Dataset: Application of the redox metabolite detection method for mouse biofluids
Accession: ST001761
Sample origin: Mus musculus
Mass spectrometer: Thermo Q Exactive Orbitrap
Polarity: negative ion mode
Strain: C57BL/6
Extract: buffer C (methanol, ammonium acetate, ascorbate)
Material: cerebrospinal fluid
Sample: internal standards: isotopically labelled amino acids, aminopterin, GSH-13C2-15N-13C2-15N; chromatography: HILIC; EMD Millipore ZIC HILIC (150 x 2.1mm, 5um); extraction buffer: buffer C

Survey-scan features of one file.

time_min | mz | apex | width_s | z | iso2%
10.28 | 75.009 | 1.0e6 | 18 | 1 | -
10.28 | 135.030 | 8.5e5 | 24 | - | -
10.28 | 407.028 | 7.8e5 | 13 | 1 | -
10.28 | 425.038 | 5.6e5 | 11 | 1 | -
10.32 | 263.088 | 8.1e5 | 14 | - | -
10.35 | 335.073 | 7.3e5 | 14 | 1 | 3
10.39 | 105.019 | 9.9e5 | 20 | 1 | -
10.43 | 91.022 | 9.8e5 | 35 | - | -
10.46 | 145.014 | 5.9e5 | 15 | - | -
10.57 | 101.025 | 5.6e5 | 9 | - | -
10.61 | 105.019 | 9.8e5 | 7 | - | -
10.61 | 133.015 | 8.7e5 | 11 | 1 | -
10.65 | 273.074 | 8.0e5 | 13 | 1 | -
10.67 | 345.059 | 5.5e5 | 14 | 1 | 3
10.68 | 105.020 | 1.0e6 | 13 | - | -
10.72 | 143.108 | 7.0e5 | 85 | - | -
10.74 | 391.035 | 7.0e5 | 7 | 1 | 5
10.74 | 407.030 | 4.5e5 | 10 | 1 | 3
10.74 | 393.014 | 3.7e5 | 9 | 1 | 5
10.76 | 94.981 | 2.6e6 | 17 | - | -
10.76 | 88.988 | 4.1e5 | 22 | - | -
10.76 | 121.030 | 3.8e5 | 55 | - | -
10.76 | 117.020 | 3.3e5 | 26 | - | -
10.79 | 96.970 | 5.4e5 | 33 | - | -
10.79 | 220.179 | 2.8e5 | 573 | - | -
10.83 | 228.997 | 7.4e5 | 45 | - | -
10.83 | 459.001 | 6.2e5 | 28 | - | -
10.86 | 135.030 | 7.3e7 | 24 | 1 | 1
10.86 | 423.023 | 4.1e7 | 20 | 1 | 4
10.86 | 207.015 | 1.7e7 | 22 | 1 | 2
10.86 | 422.027 | 9.6e6 | 20 | - | -
10.86 | 437.019 | 1.8e6 | 21 | 1 | 4
10.86 | 179.056 | 6.1e5 | 22 | 1 | -
10.86 | 89.024 | 6.0e5 | 37 | - | -
10.86 | 456.993 | 5.0e5 | 18 | 1 | -
10.86 | 351.038 | 4.3e5 | 34 | - | -
10.86 | 415.037 | 4.1e5 | 22 | - | -
10.86 | 117.019 | 4.0e5 | 17 | - | -
10.94 | 363.069 | 1.0e6 | 26 | 1 | -
10.94 | 91.022 | 9.7e5 | 24 | - | -
10.94 | 135.034 | 4.6e5 | 17 | - | -
10.97 | 157.124 | 6.6e5 | 85 | - | -
10.97 | 365.084 | 6.4e5 | 20 | 1 | 3
10.97 | 157.012 | 3.7e5 | 42 | - | -
10.97 | 291.084 | 3.0e5 | 30 | - | -
11.01 | 94.981 | 2.5e6 | 24 | - | -
11.01 | 171.139 | 3.1e5 | 85 | - | -
11.05 | 391.033 | 1.2e6 | 4 | 1 | -
11.05 | 88.988 | 3.9e5 | 9 | - | -
11.16 | 175.025 | 1.4e7 | 20 | 1 | -
11.16 | 391.033 | 1.4e6 | 7 | 1 | 4
11.16 | 390.037 | 3.8e5 | 4 | - | -
11.27 | 118.999 | 5.2e5 | 11 | - | -
11.34 | 175.033 | 3.2e5 | 7 | - | -
11.34 | 135.036 | 3.0e5 | 9 | - | -
11.38 | 175.026 | 1.6e7 | 13 | 1 | 1
11.38 | 135.972 | 7.8e5 | 15 | 1 | 5
11.38 | 129.020 | 6.2e5 | 18 | - | -
11.38 | 145.015 | 3.3e5 | 20 | - | -
11.38 | 367.055 | 3.1e5 | 8 | 1 | -
11.38 | 390.039 | 3.0e5 | 11 | - | -
11.41 | 147.031 | 4.8e5 | 35 | 1 | -
11.41 | 135.027 | 4.5e5 | 9 | - | -
11.43 | 394.966 | 3.8e5 | 8 | 1 | 8
11.48 | 88.988 | 1.6e6 | 7 | - | -
11.56 | 157.124 | 6.0e5 | 35 | - | -
11.61 | 362.086 | 6.9e5 | 15 | 1 | 3
11.63 | 165.041 | 1.5e6 | 26 | 1 | -
11.63 | 209.031 | 7.4e5 | 31 | - | -
11.63 | 210.973 | 5.2e5 | 20 | - | -
11.63 | 110.970 | 4.6e5 | 11 | - | -
11.63 | 148.956 | 2.7e5 | 9 | - | -
11.67 | 88.989 | 8.8e6 | 7 | 1 | 1
11.67 | 200.966 | 4.8e5 | 18 | - | -
11.69 | 288.951 | 9.8e5 | 18 | - | -
11.70 | 220.941 | 1.3e6 | 13 | - | -
11.70 | 265.021 | 5.5e5 | 13 | - | -
11.70 | 273.007 | 3.3e5 | 12 | - | -
11.70 | 201.053 | 3.3e5 | 18 | 1 | -
11.70 | 287.955 | 2.7e5 | 17 | - | -
11.74 | 88.988 | 8.8e6 | 13 | - | -
11.78 | 91.022 | 8.8e5 | 24 | - | -
11.78 | 89.025 | 4.2e5 | 13 | - | -
11.78 | 111.009 | 3.5e5 | 13 | - | -
11.78 | 115.077 | 3.1e5 | 13 | - | -
11.85 | 94.981 | 2.2e6 | 9 | - | -
11.85 | 138.971 | 1.3e6 | 11 | 1 | 5
11.85 | 96.960 | 1.2e6 | 11 | - | -
11.85 | 129.020 | 7.1e5 | 18 | - | -
11.85 | 173.009 | 4.5e5 | 9 | - | -
11.89 | 313.005 | 3.5e5 | 36 | - | -
11.92 | 365.038 | 3.1e5 | 12 | 1 | 8
11.92 | 391.034 | 2.7e5 | 3 | 1 | -
11.96 | 191.020 | 2.2e6 | 22 | 1 | 1
11.96 | 91.022 | 8.2e5 | 11 | - | -
11.96 | 111.009 | 4.3e5 | 33 | - | -
12.03 | 147.030 | 3.6e5 | 88 | - | -
12.14 | 115.004 | 4.6e5 | 13 | - | -
12.14 | 145.015 | 3.2e5 | 26 | 1 | -
12.18 | 115.077 | 3.2e5 | 20 | - | -
12.18 | 121.030 | 3.0e5 | 44 | 1 | -
12.25 | 351.058 | 3.6e5 | 6 | 1 | -
12.29 | 129.020 | 8.9e5 | 37 | 1 | -
12.29 | 173.010 | 8.2e5 | 20 | 1 | -
12.29 | 89.025 | 3.5e5 | 9 | - | -
12.47 | 91.022 | 8.2e5 | 11 | - | -
12.47 | 394.967 | 4.2e5 | 13 | - | -
12.54 | 157.124 | 5.9e5 | 378 | - | -
12.73 | 175.025 | 7.0e7 | 9 | 1 | 1
12.73 | 115.004 | 2.3e6 | 7 | 1 | -
12.73 | 359.043 | 1.5e6 | 4 | - | -
12.73 | 135.971 | 1.2e6 | 101 | - | -
12.73 | 351.058 | 1.1e6 | 4 | 1 | -
12.73 | 116.983 | 9.3e5 | 13 | - | -
12.73 | 129.019 | 7.2e5 | 33 | - | -
12.73 | 145.015 | 5.0e5 | 39 | - | -
12.73 | 394.966 | 4.1e5 | 4 | 1 | -
12.73 | 87.009 | 4.0e5 | 46 | - | -
12.73 | 373.040 | 3.7e5 | 7 | - | -
12.73 | 367.053 | 3.1e5 | 4 | - | -
12.73 | 88.988 | 2.8e5 | 9 | - | -
12.73 | 121.030 | 2.8e5 | 13 | - | -
12.91 | 135.030 | 9.4e5 | 11 | - | -
12.91 | 351.058 | 5.8e5 | 6 | 1 | -
12.91 | 359.043 | 4.3e5 | 4 | - | -
12.91 | 89.025 | 4.0e5 | 59 | - | -
12.91 | 115.077 | 3.0e5 | 13 | - | -
12.94 | 94.981 | 2.1e6 | 89 | - | -
12.94 | 189.004 | 6.1e5 | 18 | 1 | -
13.05 | 115.004 | 1.1e6 | 9 | - | -
13.05 | 135.030 | 9.3e5 | 11 | - | -
13.05 | 351.058 | 8.7e5 | 4 | 1 | -
13.05 | 359.043 | 5.7e5 | 3 | - | -
13.13 | 91.022 | 8.8e5 | 57 | - | -
13.13 | 115.077 | 3.3e5 | 22 | - | -
13.13 | 121.030 | 3.2e5 | 28 | - | -
13.16 | 351.058 | 5.0e5 | 5 | 1 | -
13.31 | 175.025 | 3.1e7 | 15 | 1 | 1
13.31 | 135.030 | 1.1e6 | 13 | 1 | -
13.31 | 115.004 | 9.4e5 | 15 | - | -
13.31 | 351.058 | 6.8e5 | 4 | 1 | -
13.31 | 394.966 | 4.0e5 | 5 | 1 | 6
13.42 | 121.030 | 3.1e5 | 49 | - | -
13.56 | 345.058 | 3.2e5 | 17 | - | -
13.60 | 89.024 | 3.2e5 | 18 | - | -
13.64 | 91.022 | 8.0e5 | 20 | - | -
13.64 | 115.076 | 2.9e5 | 18 | - | -
13.66 | 394.966 | 3.2e5 | 8 | 1 | -
13.67 | 175.025 | 2.3e7 | 11 | 1 | 1
13.67 | 135.971 | 6.9e5 | 20 | 1 | -
13.67 | 351.057 | 5.3e5 | 6 | 1 | -
13.67 | 135.030 | 4.6e5 | 18 | - | -
13.89 | 351.058 | 3.2e5 | 4 | 1 | -
13.97 | 89.025 | 3.4e5 | 12 | - | -
14.00 | 115.077 | 3.2e5 | 12 | - | -
14.08 | 91.022 | 8.1e5 | 15 | - | -
14.13 | 175.025 | 2.9e7 | 6 | 1 | 1
14.13 | 115.004 | 8.6e5 | 6 | - | -
14.13 | 351.058 | 7.3e5 | 3 | 1 | -
14.13 | 135.030 | 5.6e5 | 23 | - | -
14.13 | 129.020 | 3.4e5 | 62 | 1 | -
14.18 | 143.108 | 5.7e5 | 54 | - | -
14.28 | 121.030 | 2.9e5 | 15 | - | -
14.36 | 91.022 | 7.9e5 | 6 | - | -
14.36 | 135.971 | 5.0e5 | 6 | - | -
14.38 | 115.004 | 3.7e5 | 12 | - | -
14.41 | 89.025 | 3.3e5 | 15 | - | -
14.43 | 135.971 | 4.5e5 | 6 | - | -
14.48 | 121.030 | 2.9e5 | 42 | - | -
14.51 | 175.025 | 1.5e7 | 6 | 1 | 1
14.51 | 135.030 | 3.9e5 | 35 | - | -
14.51 | 351.058 | 3.2e5 | 3 | - | -
14.53 | 91.022 | 8.0e5 | 20 | - | -
14.66 | 89.025 | 3.1e5 | 9 | 1 | -
14.68 | 94.981 | 1.9e6 | 27 | - | -
14.76 | 173.105 | 2.7e5 | 26 | 1 | -
14.81 | 135.971 | 5.3e5 | 15 | - | -
14.81 | 183.113 | 2.7e5 | 24 | - | -
14.83 | 175.025 | 1.0e7 | 9 | 1 | -
14.83 | 115.004 | 3.2e5 | 5 | - | -
14.93 | 143.108 | 5.2e5 | 17 | - | -
15.06 | 91.022 | 8.3e5 | 15 | - | -
15.06 | 394.966 | 3.9e5 | 3 | 1 | 7
15.06 | 115.077 | 3.2e5 | 12 | - | -
15.08 | 143.108 | 5.5e5 | 12 | - | -
15.16 | 135.971 | 5.1e5 | 11 | - | -
15.18 | 91.022 | 7.3e5 | 6 | - | -
15.18 | 89.025 | 3.2e5 | 18 | - | -
15.26 | 91.022 | 7.5e5 | 5 | - | -
15.29 | 143.108 | 4.8e5 | 6 | - | -
15.41 | 175.025 | 1.2e7 | 6 | 1 | 1
15.41 | 135.971 | 5.1e5 | 23 | - | -
15.41 | 135.030 | 4.0e5 | 23 | 1 | -
15.41 | 115.004 | 3.6e5 | 6 | - | -
15.44 | 94.981 | 1.7e6 | 30 | - | -
15.51 | 91.022 | 8.3e5 | 17 | - | -
15.51 | 89.024 | 3.1e5 | 6 | - | -
15.54 | 175.025 | 1.2e7 | 6 | 1 | 1
15.54 | 143.108 | 5.2e5 | 15 | - | -
15.69 | 394.965 | 3.2e5 | 6 | 1 | 11
